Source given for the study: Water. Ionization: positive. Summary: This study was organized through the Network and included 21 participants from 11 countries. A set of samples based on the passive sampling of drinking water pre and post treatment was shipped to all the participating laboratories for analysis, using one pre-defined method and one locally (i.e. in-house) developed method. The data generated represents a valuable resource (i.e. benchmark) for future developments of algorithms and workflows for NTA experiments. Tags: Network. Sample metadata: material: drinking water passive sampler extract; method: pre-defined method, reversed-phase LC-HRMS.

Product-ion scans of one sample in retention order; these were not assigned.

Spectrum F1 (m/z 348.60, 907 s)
330.3376=1.000 331.3386=0.175 331.3437=0.156 312.3268=0.069 88.0740=0.057 106.0853=0.052 70.0645=0.031

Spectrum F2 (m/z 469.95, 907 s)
459.1721=1.000 443.1990=0.942 164.9187=0.833 460.1834=0.464 142.9355=0.408 367.2790=0.375 461.1838=0.371 444.2103=0.266 451.2054=0.263 448.2760=0.240 180.8870=0.211 445.2109=0.195

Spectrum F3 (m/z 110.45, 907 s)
58.0640=1.000 62.9273=0.290 59.0717=0.277 77.0368=0.125 55.0533=0.106 55.0512=0.104 67.0529=0.101 93.0443=0.091 80.9732=0.087 93.0416=0.086 91.0523=0.085 79.0545=0.080 64.9262=0.072 65.0371=0.072 79.0520=0.070 64.9240=0.068 65.0394=0.062 77.0393=0.057

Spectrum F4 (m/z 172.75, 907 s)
67.0529=1.000 55.0533=0.645 91.0523=0.325 79.0520=0.309 62.9284=0.295 109.0978=0.288 135.0418=0.280 88.0739=0.244 70.0644=0.239 77.0368=0.236 81.0680=0.236 107.0475=0.205 93.0700=0.204 64.9262=0.190 57.0682=0.180 135.0467=0.178 95.0865=0.176 95.0824=0.168

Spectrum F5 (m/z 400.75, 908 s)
398.2271=1.000 385.2935=0.990 164.9185=0.587 399.2335=0.302 399.2222=0.294 399.1886=0.261 386.2944=0.218 372.3511=0.211 374.3394=0.192 399.1746=0.185 269.1397=0.177 180.8962=0.158 306.8456=0.157 283.2627=0.153 327.0846=0.153 186.9098=0.148 338.3328=0.141 374.3529=0.140

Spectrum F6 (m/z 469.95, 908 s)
459.1776=1.000 443.2074=0.817 164.9203=0.751 142.9387=0.672 367.2786=0.556 448.2666=0.388 180.8943=0.305 460.1769=0.301 441.7900=0.258 444.2069=0.243 461.1802=0.230 451.2109=0.221

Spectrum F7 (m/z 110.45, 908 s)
58.0640=1.000 62.9284=0.274 59.0717=0.261 55.0533=0.110 80.9719=0.108 79.0533=0.102 93.0429=0.101 77.0368=0.090 67.0529=0.080 93.0456=0.080 65.0360=0.079 91.0523=0.068 64.9251=0.059 91.0550=0.044 51.0219=0.039 66.0338=0.038 66.0315=0.035 103.9532=0.035

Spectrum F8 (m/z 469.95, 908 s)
459.1747=1.000 459.1807=0.603 367.2813=0.592 164.9185=0.517 443.2133=0.492 443.2015=0.439 142.9370=0.383 367.2894=0.374 164.9239=0.344 443.1956=0.335 407.2703=0.291 142.9420=0.283 367.2733=0.261 164.9113=0.259 460.1799=0.235 448.2695=0.229 407.2760=0.217 368.2828=0.201

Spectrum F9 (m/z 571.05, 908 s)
519.1785=1.000 520.1898=0.224 521.1764=0.210 164.9203=0.130 457.1794=0.118 535.2234=0.116 531.1327=0.094 376.1069=0.088 522.1799=0.087 375.0948=0.071 448.7958=0.067 133.0816=0.066 553.1093=0.065 306.8530=0.065 363.1820=0.064 546.2208=0.062 547.2252=0.059 441.7870=0.058

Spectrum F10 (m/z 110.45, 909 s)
58.0640=1.000 62.9273=0.261 59.0717=0.241 55.0533=0.160 93.0415=0.099 80.9719=0.093 65.0371=0.089 93.0456=0.089 77.0368=0.083 91.0523=0.081 79.0520=0.081 67.0518=0.076 64.9262=0.076 67.0541=0.068 51.0219=0.064 80.0461=0.040 69.0680=0.040 55.0491=0.037

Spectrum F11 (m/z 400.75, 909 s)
398.2271=1.000 385.2906=0.365 399.2306=0.186 164.9166=0.105 386.2943=0.103 399.1857=0.095 152.0657=0.063 269.1488=0.057 385.3127=0.054 374.3366=0.050 306.8554=0.046 397.2248=0.044 140.0648=0.043 399.1661=0.042 181.0926=0.042 180.8867=0.037 164.9293=0.033 338.3173=0.033

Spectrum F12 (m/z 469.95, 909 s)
459.1776=1.000 164.9184=0.600 459.1896=0.500 164.9221=0.491 142.9370=0.472 443.2074=0.472 367.2786=0.453 443.2014=0.424 367.2840=0.351 443.1896=0.346 164.9148=0.321 407.2731=0.292 459.1625=0.286 367.2893=0.246 368.2827=0.221 448.2635=0.194 407.2816=0.190 443.2221=0.188

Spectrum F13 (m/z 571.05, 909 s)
519.1785=1.000 520.1865=0.209 521.1731=0.177 519.2072=0.121 164.9166=0.106 535.2331=0.098 457.1854=0.078 555.2969=0.072 553.1191=0.066 287.0864=0.065 522.1863=0.062 375.1002=0.059 546.2306=0.058 531.1294=0.057 531.1165=0.056 553.1059=0.055 536.2241=0.054 531.2588=0.050

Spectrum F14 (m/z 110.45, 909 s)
58.0640=1.000 59.0717=0.279 62.9284=0.242 55.0533=0.125 65.0371=0.103 80.9707=0.095 77.0380=0.086 93.0443=0.084 67.0541=0.083 65.0394=0.075 64.9262=0.072 77.0343=0.065 79.0520=0.064 91.0523=0.057 51.0219=0.045 79.0557=0.040 66.0315=0.037 69.0423=0.036

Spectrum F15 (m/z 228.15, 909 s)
55.0533=1.000 93.0673=0.893 77.0380=0.889 91.0523=0.747 57.0692=0.723 55.0512=0.711 79.0508=0.692 57.0671=0.595 95.0851=0.567 105.0654=0.545 111.0419=0.542 121.0630=0.542 79.0545=0.526 155.0665=0.525 67.0506=0.516 165.0555=0.495 98.9845=0.491 81.0680=0.478

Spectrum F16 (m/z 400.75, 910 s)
398.2271=1.000 385.2934=0.248 399.2250=0.157 164.9184=0.096 152.0675=0.078 269.1465=0.068 386.2998=0.060 399.1745=0.053 140.0665=0.043 372.3484=0.041 374.3393=0.033

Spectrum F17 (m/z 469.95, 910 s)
459.1806=1.000 367.2840=0.906 443.2044=0.830 164.9202=0.663 142.9336=0.517 367.2947=0.433 460.1829=0.310 368.2881=0.275 451.2078=0.265 407.2788=0.227 448.2695=0.223

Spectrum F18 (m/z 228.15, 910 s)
77.0368=1.000 93.0687=0.837 91.0524=0.810 55.0523=0.759 57.0682=0.668 79.0520=0.603 105.0669=0.566 107.0460=0.501 91.0497=0.489 81.0667=0.479 165.0556=0.478 165.0519=0.470 69.0704=0.456 121.0615=0.443 119.0818=0.419 58.0640=0.407 131.0843=0.402 67.0541=0.399

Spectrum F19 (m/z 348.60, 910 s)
330.3374=1.000 331.3383=0.180 331.3485=0.135 312.3241=0.067 312.3291=0.058 106.0824=0.056 106.0853=0.056 88.0739=0.053 88.0765=0.047 70.0644=0.036 57.0682=0.032

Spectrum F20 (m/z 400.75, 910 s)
398.2300=1.000 385.2881=0.169 399.2280=0.162 269.1443=0.086 164.9203=0.063 152.0710=0.053 386.2917=0.041 140.0665=0.038 181.0964=0.033

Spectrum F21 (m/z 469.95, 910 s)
459.1838=1.000 164.9185=0.834 367.2841=0.812 142.9353=0.631 443.2076=0.625 460.1830=0.543 407.2733=0.334 448.2578=0.264 158.9115=0.230 441.3034=0.212 180.8925=0.206

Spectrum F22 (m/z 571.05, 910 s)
519.1818=1.000 520.1803=0.314 521.1733=0.262 164.9203=0.131 535.2268=0.106 535.2463=0.097 522.1897=0.079 457.1795=0.077 287.0841=0.066 180.8925=0.065 539.2713=0.062 333.1602=0.056 376.1070=0.056 473.1530=0.056 531.1263=0.050 565.3624=0.048 546.2374=0.047 435.1908=0.046

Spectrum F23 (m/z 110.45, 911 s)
58.0640=1.000 62.9284=0.281 59.0717=0.245 80.9720=0.136 55.0523=0.124 67.0530=0.109 93.0429=0.097 93.0457=0.091 64.9262=0.079 77.0368=0.076 65.0383=0.065 79.0520=0.063 65.0349=0.051 77.0405=0.050 51.0229=0.048 103.9547=0.048 66.0304=0.046 91.0524=0.044

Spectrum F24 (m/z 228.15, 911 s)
93.0673=1.000 57.0682=0.975 91.0524=0.945 55.0523=0.803 93.0700=0.800 79.0508=0.700 105.0698=0.693 77.0356=0.684 77.0380=0.607 91.0550=0.603 165.0519=0.528 83.0479=0.512 111.0434=0.498 120.0535=0.488 67.0518=0.478 107.0446=0.470 81.0680=0.461 119.0818=0.445

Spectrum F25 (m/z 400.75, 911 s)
398.2272=1.000 399.2336=0.163 385.2935=0.139 269.1490=0.080 152.0641=0.049 164.9167=0.046 181.0927=0.033 140.0682=0.030

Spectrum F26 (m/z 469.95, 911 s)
164.9185=1.000 459.1688=0.770 459.1748=0.749 459.1808=0.583 164.9149=0.578 459.1928=0.548 443.2046=0.539 459.1868=0.510 443.1957=0.438 443.2105=0.433 142.9353=0.410 459.1627=0.349 180.8925=0.324 367.2760=0.314 367.2841=0.286 164.9275=0.285 461.1773=0.283 444.2100=0.250

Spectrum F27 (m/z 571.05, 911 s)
519.1851=1.000 519.1786=0.932 521.1797=0.277 519.2010=0.258 519.1595=0.254 520.1835=0.224 164.9203=0.223 520.1931=0.193 164.9167=0.157 535.2366=0.154 164.9239=0.130 521.1605=0.112 535.2236=0.108 520.1643=0.108 306.8555=0.101 441.8019=0.091 550.4911=0.086 547.2220=0.085

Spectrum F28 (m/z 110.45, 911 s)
58.0641=1.000 62.9274=0.250 59.0707=0.238 55.0534=0.117 67.0530=0.098 80.9720=0.090 77.0369=0.082 65.0372=0.075 93.0430=0.073 79.0521=0.068 64.9263=0.067 77.0393=0.055 91.0538=0.043 51.0220=0.043 80.9758=0.042 57.0672=0.035 69.0448=0.033 103.9519=0.032

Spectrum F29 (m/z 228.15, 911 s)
93.0687=1.000 55.0534=0.993 91.0524=0.954 77.0369=0.917 57.0693=0.771 77.0393=0.723 107.0476=0.702 79.0508=0.605 57.0672=0.547 67.0542=0.497 69.0669=0.486 83.0480=0.472 95.0825=0.453 58.0630=0.435 120.0520=0.426 165.0539=0.406 120.0566=0.402 128.0611=0.392

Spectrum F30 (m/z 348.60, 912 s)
330.3376=1.000 331.3411=0.213 106.0824=0.091 312.3293=0.084 88.0740=0.073 312.3194=0.073 57.0693=0.055 296.2955=0.051 164.9186=0.044 98.9832=0.044 327.0773=0.043 70.0645=0.041 210.1084=0.036 203.0508=0.031

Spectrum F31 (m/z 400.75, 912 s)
398.2275=1.000 399.2255=0.203 385.2884=0.079 164.9186=0.073 269.1446=0.064 152.0694=0.061 181.0928=0.043 386.2948=0.033

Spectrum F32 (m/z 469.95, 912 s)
459.1812=1.000 443.2108=0.717 164.9186=0.489 142.9371=0.366 367.2817=0.363 180.8907=0.271 164.9295=0.267 451.2084=0.254 441.3008=0.225 448.2581=0.211 460.1804=0.192 186.9062=0.190 461.1777=0.190 306.8509=0.162

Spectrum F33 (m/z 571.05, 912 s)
519.1823=1.000 519.1727=0.660 521.1801=0.289 520.1839=0.240 164.9204=0.202 521.1737=0.179 521.1929=0.179 535.2240=0.177 520.1743=0.165 520.1679=0.162 521.1673=0.158 535.2370=0.146 519.2047=0.133 535.2499=0.119 550.4949=0.111 519.1503=0.105 457.1829=0.101 521.1577=0.092

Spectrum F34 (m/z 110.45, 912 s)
58.0641=1.000 62.9274=0.299 59.0718=0.278 55.0534=0.117 80.9708=0.091 77.0381=0.090 93.0430=0.082 65.0361=0.080 67.0519=0.078 64.9252=0.073 80.9733=0.071 77.0356=0.066 79.0508=0.064 91.0538=0.055 69.0436=0.045 79.0558=0.040 66.0327=0.038 51.0220=0.036

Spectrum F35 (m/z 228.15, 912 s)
77.0369=1.000 93.0687=0.992 91.0511=0.822 55.0534=0.818 79.0521=0.772 55.0513=0.653 58.0641=0.621 57.0682=0.617 69.0681=0.548 95.0825=0.542 67.0519=0.513 121.0631=0.512 105.0670=0.501 105.0699=0.469 120.0520=0.444 155.0685=0.434 107.0810=0.429 111.0420=0.426

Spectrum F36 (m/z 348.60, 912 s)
330.3402=1.000 330.3351=0.991 331.3411=0.279 330.3529=0.148 98.9805=0.110 98.9832=0.092 312.3243=0.090 312.3318=0.090 106.0853=0.082 296.2979=0.080 106.0824=0.078 312.3144=0.072 88.0740=0.070 164.9186=0.059 57.0693=0.058 88.0766=0.057 164.9222=0.056 210.1104=0.054

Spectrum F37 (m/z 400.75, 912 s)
398.2248=1.000 399.2255=0.161 269.1400=0.081 385.2884=0.075 164.9186=0.060 152.0642=0.051

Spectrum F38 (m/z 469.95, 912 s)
443.1990=1.000 459.1781=0.953 164.9186=0.924 164.9295=0.573 448.2700=0.491 142.9371=0.486 367.2979=0.412 460.1804=0.401 306.8582=0.388 149.0207=0.344 461.1807=0.310 180.8926=0.293 449.2722=0.263 371.1633=0.261 451.2143=0.241 441.3037=0.239

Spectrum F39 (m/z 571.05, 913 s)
519.1694=1.000 519.1791=0.998 164.9168=0.302 164.9222=0.287 520.1775=0.269 521.1769=0.206 164.9259=0.206 520.1711=0.198 520.1935=0.172 521.1898=0.169 535.2207=0.161 521.1641=0.150 535.2402=0.149 519.1534=0.147 322.8235=0.139 535.2305=0.131 180.8907=0.125 547.2389=0.122

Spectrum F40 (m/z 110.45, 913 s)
58.0641=1.000 62.9285=0.279 59.0718=0.244 55.0534=0.127 67.0530=0.115 80.9708=0.113 93.0431=0.092 65.0372=0.088 64.9252=0.084 77.0381=0.082 77.0357=0.079 79.0521=0.070 91.0525=0.065 79.0546=0.053 51.0220=0.050 66.0339=0.043 103.9520=0.039 66.0316=0.037

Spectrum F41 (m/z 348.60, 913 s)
330.3378=1.000 331.3413=0.198 296.2835=0.101 88.0753=0.094 312.3245=0.082 164.9169=0.080 106.0839=0.067 210.1065=0.062 98.9833=0.061 327.0699=0.059 296.3053=0.058 342.3397=0.056 203.0549=0.055 57.0693=0.047 310.3405=0.046 341.3482=0.046 332.2158=0.044 331.2058=0.043

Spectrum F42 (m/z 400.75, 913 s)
398.2221=1.000 399.2313=0.170 399.2228=0.153 399.2397=0.105 398.2473=0.082 164.9205=0.077 269.1516=0.073 269.1447=0.069 385.2885=0.068 385.2940=0.063 152.0660=0.059 385.3023=0.056 398.2529=0.053 164.9169=0.051 181.0910=0.043 140.0667=0.039

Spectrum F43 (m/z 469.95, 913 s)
459.1753=1.000 164.9205=0.708 443.2081=0.671 164.9169=0.554 459.1904=0.512 443.1992=0.508 459.1663=0.478 164.9241=0.327 443.1904=0.326 371.1662=0.298 142.9372=0.284 443.2199=0.263 164.9277=0.250 461.1779=0.246 460.1806=0.209 461.1840=0.204 459.1573=0.196 444.2016=0.191

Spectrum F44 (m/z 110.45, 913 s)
58.0641=1.000 62.9274=0.344 59.0707=0.239 55.0534=0.135 67.0530=0.114 93.0417=0.106 80.9721=0.105 79.0534=0.098 65.0372=0.084 77.0357=0.082 77.0394=0.081 64.9252=0.063 66.0327=0.058 91.0511=0.055 51.0220=0.053 67.0565=0.042 69.0681=0.041 69.0425=0.040

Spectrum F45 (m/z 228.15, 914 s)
79.0534=1.000 93.0688=0.826 91.0525=0.755 77.0369=0.731 55.0534=0.721 105.0685=0.639 77.0394=0.628 57.0693=0.557 111.0406=0.550 55.0513=0.539 57.0672=0.539 119.0865=0.491 215.1275=0.436 224.1269=0.423 107.0462=0.420 121.0632=0.412 83.0480=0.395 215.1214=0.388

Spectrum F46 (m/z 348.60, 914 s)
330.3352=1.000 330.3403=0.898 331.3387=0.270 331.3438=0.255 296.2980=0.161 330.3225=0.156 297.3041=0.147 296.2884=0.138 164.9187=0.135 203.0529=0.130 331.3515=0.128 312.3245=0.109 164.9223=0.099 164.9151=0.090 310.3454=0.088 106.0897=0.088 106.0825=0.084 327.0800=0.084

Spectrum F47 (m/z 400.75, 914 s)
398.2249=1.000 399.2228=0.194 399.2341=0.153 398.2473=0.125 269.1447=0.104 164.9187=0.078 385.2940=0.073 181.0967=0.073 152.0660=0.068 385.2830=0.055 140.0634=0.047 379.2557=0.045 399.1780=0.043 392.3109=0.040 398.2025=0.038 327.0800=0.038 186.9120=0.037 180.8927=0.034

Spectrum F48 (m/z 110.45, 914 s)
58.0640=1.000 62.9273=0.273 59.0728=0.211 55.0533=0.143 80.9719=0.103 77.0368=0.098 67.0529=0.095 93.0416=0.095 65.0360=0.094 64.9262=0.079 79.0520=0.075 77.0393=0.069 91.0523=0.061 51.0219=0.050 66.0315=0.048 66.0338=0.039 69.0680=0.035 57.0321=0.032

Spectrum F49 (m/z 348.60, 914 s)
330.3373=1.000 330.3475=0.455 296.2952=0.310 296.2903=0.255 331.3408=0.254 98.9804=0.206 331.3331=0.185 203.0506=0.166 164.9185=0.146 331.3510=0.144 203.0466=0.115 210.1123=0.111 210.1082=0.110 341.3555=0.105 310.3425=0.102 327.0745=0.101 106.0838=0.101 164.9149=0.100

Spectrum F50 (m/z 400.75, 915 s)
398.2244=1.000 399.2279=0.224 164.9203=0.169 269.1420=0.091 379.2498=0.091 374.3666=0.083 152.0658=0.080 385.2963=0.074 372.3539=0.053 327.0821=0.052 392.3104=0.051 180.8924=0.049 306.8555=0.042 399.1690=0.042 385.2356=0.041 354.3412=0.039 186.9118=0.039 283.2603=0.039

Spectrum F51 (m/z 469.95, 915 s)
443.2134=1.000 459.1747=0.975 164.9185=0.771 444.2040=0.466 460.1830=0.392 448.2666=0.359 142.9387=0.261 306.8481=0.235 441.2945=0.232 461.1712=0.224 180.8962=0.204

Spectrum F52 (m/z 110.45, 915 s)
58.0640=1.000 62.9273=0.274 59.0717=0.249 55.0523=0.122 93.0429=0.116 67.0529=0.115 77.0368=0.089 80.9719=0.089 65.0383=0.087 64.9262=0.084 79.0533=0.078 91.0537=0.075 80.9745=0.069 93.0470=0.064 80.9694=0.058 66.0315=0.045 69.0424=0.043 79.0495=0.042

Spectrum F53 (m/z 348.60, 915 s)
330.3373=1.000 98.9832=0.467 98.9804=0.416 296.2928=0.336 296.2879=0.209 331.3408=0.195 327.0770=0.185 164.9203=0.177 203.0547=0.173 164.9131=0.167 57.0682=0.166 296.3024=0.158 210.1062=0.131 203.0486=0.119 310.3450=0.113 312.3216=0.113 331.3306=0.108 331.3536=0.105

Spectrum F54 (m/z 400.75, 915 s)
398.2244=1.000 398.2300=0.926 398.2104=0.298 399.2279=0.284 164.9203=0.279 398.2412=0.263 399.2195=0.169 399.2335=0.153 269.1466=0.133 398.2468=0.130 399.2419=0.128 186.9098=0.123 385.2411=0.098 152.0658=0.097 181.0945=0.091 399.1802=0.091 180.8887=0.088 385.2935=0.087

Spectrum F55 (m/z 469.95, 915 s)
459.1777=1.000 443.2075=0.756 164.9203=0.646 448.2726=0.255 460.1800=0.239 180.8905=0.236 186.9079=0.224 444.2099=0.221 461.1803=0.220 451.2050=0.218 441.2856=0.205 142.9387=0.199 322.8282=0.191 449.2480=0.176 441.8018=0.174 455.2994=0.173

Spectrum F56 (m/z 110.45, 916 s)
58.0640=1.000 59.0717=0.262 62.9284=0.255 55.0513=0.110 67.0518=0.106 80.9720=0.104 77.0368=0.094 93.0443=0.091 55.0533=0.088 79.0520=0.080 93.0470=0.077 64.9251=0.075 65.0360=0.070 65.0394=0.064 91.0524=0.056 51.0229=0.054 66.0338=0.046 66.0315=0.046

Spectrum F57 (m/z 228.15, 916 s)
93.0687=1.000 91.0524=0.918 55.0523=0.887 77.0381=0.806 57.0682=0.804 79.0520=0.735 105.0655=0.661 215.1232=0.639 155.0719=0.580 109.0994=0.575 55.0554=0.532 58.0630=0.523 81.0705=0.513 155.0666=0.500 67.0541=0.481 119.0481=0.480 107.0475=0.460 57.0661=0.454

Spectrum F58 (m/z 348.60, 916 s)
330.3349=1.000 296.2953=0.408 296.2904=0.288 330.3247=0.280 341.3530=0.220 203.0527=0.200 331.3435=0.198 164.9185=0.187 98.9818=0.159 98.9832=0.159 331.3333=0.139 331.3358=0.139 210.1062=0.127 326.9629=0.127 57.0671=0.125 326.9705=0.123 310.3475=0.114 57.0692=0.112

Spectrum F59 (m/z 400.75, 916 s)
398.2273=1.000 164.9203=0.384 399.2252=0.280 399.2196=0.250 399.2308=0.214 385.2936=0.179 372.3513=0.178 327.0847=0.164 399.1719=0.160 283.2581=0.157 399.1775=0.156 385.3019=0.152 392.3161=0.134 399.1831=0.134 374.3640=0.124 186.9061=0.122 385.2881=0.122 312.3217=0.121

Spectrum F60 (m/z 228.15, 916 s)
93.0700=1.000 93.0673=0.995 77.0368=0.981 55.0533=0.857 57.0682=0.809 79.0520=0.738 91.0524=0.738 121.0615=0.528 67.0530=0.522 165.0538=0.521 69.0680=0.521 107.0475=0.520 79.0545=0.517 81.0667=0.505 119.0833=0.499 133.0994=0.470 81.0705=0.468 120.0550=0.454
